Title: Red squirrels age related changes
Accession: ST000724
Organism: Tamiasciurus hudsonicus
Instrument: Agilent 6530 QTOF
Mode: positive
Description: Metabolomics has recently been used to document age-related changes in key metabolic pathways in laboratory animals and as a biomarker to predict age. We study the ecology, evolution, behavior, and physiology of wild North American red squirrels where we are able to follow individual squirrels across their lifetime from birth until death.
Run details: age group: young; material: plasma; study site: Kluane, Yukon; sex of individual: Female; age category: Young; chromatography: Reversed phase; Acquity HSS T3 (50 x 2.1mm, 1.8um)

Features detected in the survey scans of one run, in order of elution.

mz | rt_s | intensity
782.601 | 1590 | 9.4e3
808.589 | 1590 | 4.9e3
804.592 | 1590 | 4.3e3
591.503 | 1590 | 3.1e3
182.972 | 1591 | 6.1e3
910.569 | 1591 | 2.7e3
475.313 | 1592 | 3.1e3
704.575 | 1592 | 2.9e3
497.282 | 1593 | 3.4e3
850.659 | 1593 | 2.9e3
995.660 | 1593 | 9.5e3
903.763 | 1593 | 4.2e3
876.743 | 1594 | 7.2e3
780.584 | 1594 | 5.4e3
885.548 | 1594 | 2.9e3
619.295 | 1595 | 3.0e3
182.969 | 1595 | 6.6e3
781.589 | 1595 | 2.9e3
832.646 | 1596 | 4.0e3
874.633 | 1596 | 3.0e3
792.637 | 1597 | 3.9e3
935.595 | 1597 | 2.6e3
887.610 | 1597 | 2.6e3
435.306 | 1597 | 6.4e3
908.606 | 1598 | 1.1e4
436.306 | 1598 | 3.2e3
691.530 | 1598 | 8.3e3
811.621 | 1598 | 2.9e3
894.693 | 1599 | 4.3e3
605.474 | 1599 | 2.6e3
852.684 | 1600 | 5.0e3
853.705 | 1601 | 3.5e3
888.642 | 1601 | 3.3e3
913.666 | 1601 | 2.7e3
605.484 | 1601 | 2.7e3
756.589 | 1601 | 4.9e3
850.641 | 1601 | 4.9e3
931.775 | 1601 | 4.6e3
851.655 | 1601 | 2.8e3
928.750 | 1602 | 4.2e3
